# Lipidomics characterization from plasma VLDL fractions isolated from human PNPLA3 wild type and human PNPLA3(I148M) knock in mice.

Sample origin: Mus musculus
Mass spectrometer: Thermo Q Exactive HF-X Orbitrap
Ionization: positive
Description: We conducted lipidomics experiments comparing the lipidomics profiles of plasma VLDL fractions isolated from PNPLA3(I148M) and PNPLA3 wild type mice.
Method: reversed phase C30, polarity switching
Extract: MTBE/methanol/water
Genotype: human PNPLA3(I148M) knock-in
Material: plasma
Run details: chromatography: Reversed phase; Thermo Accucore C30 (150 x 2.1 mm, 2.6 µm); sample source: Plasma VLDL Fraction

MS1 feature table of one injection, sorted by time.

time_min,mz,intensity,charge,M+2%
25.44,216.1456,2.7e5,-,-
25.44,317.2082,2.2e5,-,-
25.44,341.2296,2.2e5,-,-
25.44,317.2444,2.2e5,-,-
25.44,381.2607,2.2e5,-,-
25.44,219.1450,2.1e5,-,-
25.44,271.2126,2.1e5,-,-
25.44,315.2388,2.0e5,-,-
25.44,353.2658,2.0e5,-,-
25.44,320.1827,1.9e5,-,-
25.44,204.1241,1.6e5,-,-
25.44,323.2551,1.4e5,-,-
25.44,377.2657,1.3e5,-,-
25.46,229.1659,4.5e5,-,-
25.46,281.2081,3.0e5,-,-
25.46,349.2707,3.0e5,-,-
25.46,327.2135,2.7e5,-,-
25.46,268.2128,2.4e5,-,-
25.46,259.0699,2.2e5,-,-
25.46,329.2060,1.8e5,-,-
25.47,305.2082,3.9e5,-,-
25.47,234.1346,3.4e5,-,-
25.47,291.1925,3.3e5,-,-
25.47,240.1822,3.1e5,-,-
25.47,325.2343,2.7e5,-,-
25.47,220.1555,2.3e5,-,-
25.47,321.1780,2.1e5,-,-
25.47,289.2020,2.1e5,-,-
25.47,298.2068,2.0e5,-,-
25.47,202.1914,2.0e5,-,-
25.47,305.2335,1.9e5,-,-
25.47,231.1813,1.5e5,-,-
25.49,292.1513,4.3e5,-,-
25.49,314.1525,4.3e5,-,-
25.49,259.1874,3.2e5,-,-
25.49,214.1663,2.3e5,-,-
25.49,257.0905,1.7e5,-,-
25.50,317.1829,1.4e5,-,-
25.50,307.0313,1.4e5,-,-
25.52,371.2150,1.4e5,-,-
25.52,290.1971,1.3e5,-,-
25.52,363.1884,1.3e5,-,-
25.52,385.2307,1.2e5,-,-
25.52,284.2076,1.1e5,-,-
25.52,309.1304,1.0e5,-,-
25.53,253.1407,4.9e5,-,-
25.53,273.1920,3.5e5,-,-
25.53,316.1508,2.7e5,-,-
25.53,230.1612,2.5e5,-,-
25.53,360.1579,2.4e5,-,-
25.53,314.1930,2.3e5,-,-
25.53,224.1144,1.8e5,-,-
25.53,268.2212,1.6e5,-,-
25.53,349.1729,1.5e5,-,-
25.55,288.1775,4.4e5,-,-
25.55,275.1613,3.8e5,-,-
25.55,359.2149,2.5e5,-,-
25.55,201.1711,2.4e5,-,-
25.55,291.2178,2.4e5,-,-
25.55,355.2449,2.1e5,-,-
25.55,254.1973,2.0e5,-,-
25.55,259.1764,2.0e5,-,-
25.55,278.1973,1.5e5,-,-
25.55,310.1983,1.3e5,-,-
25.55,272.1833,1.3e5,-,-
25.55,315.2139,1.3e5,-,-
25.55,351.1885,1.2e5,-,-
25.55,312.1777,1.2e5,-,-
25.55,336.2136,1.1e5,-,-
25.56,383.2514,1.8e5,-,-
25.56,259.1301,1.2e5,-,-
25.57,228.1899,2.2e5,-,-
25.57,285.2031,2.1e5,-,-
25.57,225.1958,1.6e5,-,-
25.57,225.1541,1.4e5,-,-
25.57,306.1672,1.1e5,-,-
25.57,241.1294,1.0e5,-,-
25.59,302.1932,3.2e5,-,-
25.59,260.1832,1.6e5,-,-
25.59,289.1771,1.2e5,-,-
25.59,302.1355,1.1e5,-,-
25.61,294.1670,3.4e5,-,-
25.61,217.1659,2.5e5,-,-
25.61,274.1657,1.7e5,-,-
25.61,244.0856,1.4e5,-,-
25.61,242.0796,1.2e5,-,-
25.61,225.1064,1.2e5,-,-
25.62,225.1813,4.4e5,-,-
25.62,301.1976,2.5e5,-,-
25.62,228.0734,2.1e5,-,-
25.62,248.1615,1.9e5,-,-
25.62,276.1816,1.7e5,-,-
25.62,333.2759,1.6e5,-,-
25.62,367.2201,1.5e5,-,-
25.62,262.1213,1.0e5,-,-
25.62,331.2089,1.0e5,-,-
25.64,237.2073,3.0e5,-,-
25.64,261.1669,1.5e5,-,-
25.65,308.1265,1.0e5,-,-
25.67,277.0692,2.0e5,-,-
25.67,319.1725,1.8e5,-,-
25.67,203.1390,1.7e5,-,-
25.67,235.1190,1.2e5,-,-
25.67,225.0551,1.1e5,-,-
25.70,296.1093,2.3e5,-,-
25.70,399.2444,1.9e5,-,-
25.70,376.1639,1.2e5,-,-
25.71,316.0016,2.6e5,-,-
25.71,255.9441,1.0e5,-,-
25.72,224.0118,4.0e5,-,-
25.72,214.0499,2.4e5,-,-
25.72,223.9886,2.2e5,-,-
25.72,323.9314,1.7e5,-,-
25.72,220.9347,1.5e5,-,-
25.72,254.0310,1.3e5,-,-
25.72,201.0189,1.1e5,-,-
25.74,296.9706,2.9e5,-,-
25.74,204.0553,1.5e5,-,-
25.74,212.1138,1.2e5,-,-
25.74,245.0810,1.1e5,-,-
25.75,294.1109,4.4e5,-,-
25.75,242.1612,3.5e5,-,-
25.75,220.0696,2.9e5,-,-
25.75,250.1037,2.8e5,-,-
25.77,226.0498,1.4e5,-,-
25.79,227.0904,3.8e5,-,-
25.80,247.0497,3.1e5,-,-
25.80,353.1237,1.9e5,-,-
25.80,419.1158,1.2e5,-,-
25.80,337.2093,1.0e5,-,-
25.83,351.1284,4.7e5,-,-
25.85,246.0519,1.5e5,-,-
25.88,303.1322,1.1e5,-,-
25.96,291.1122,1.5e5,-,-
25.97,223.0149,2.2e5,-,-
25.97,255.1122,1.3e5,-,-
26.01,225.0655,4.3e5,-,-
26.01,243.0914,2.7e5,-,-
26.03,245.1070,2.9e5,-,-
26.03,224.0679,2.3e5,-,-
26.06,201.0084,1.6e5,-,-
26.06,256.0869,1.6e5,-,-
26.14,371.1699,1.7e5,-,-
26.20,291.0573,1.3e5,-,-
26.23,417.1755,2.8e5,1,43
26.50,227.0100,1.4e5,-,-
28.80,702.6225,1.1e5,-,-
28.97,261.1307,3.8e5,-,-
28.97,305.1570,3.3e5,-,-
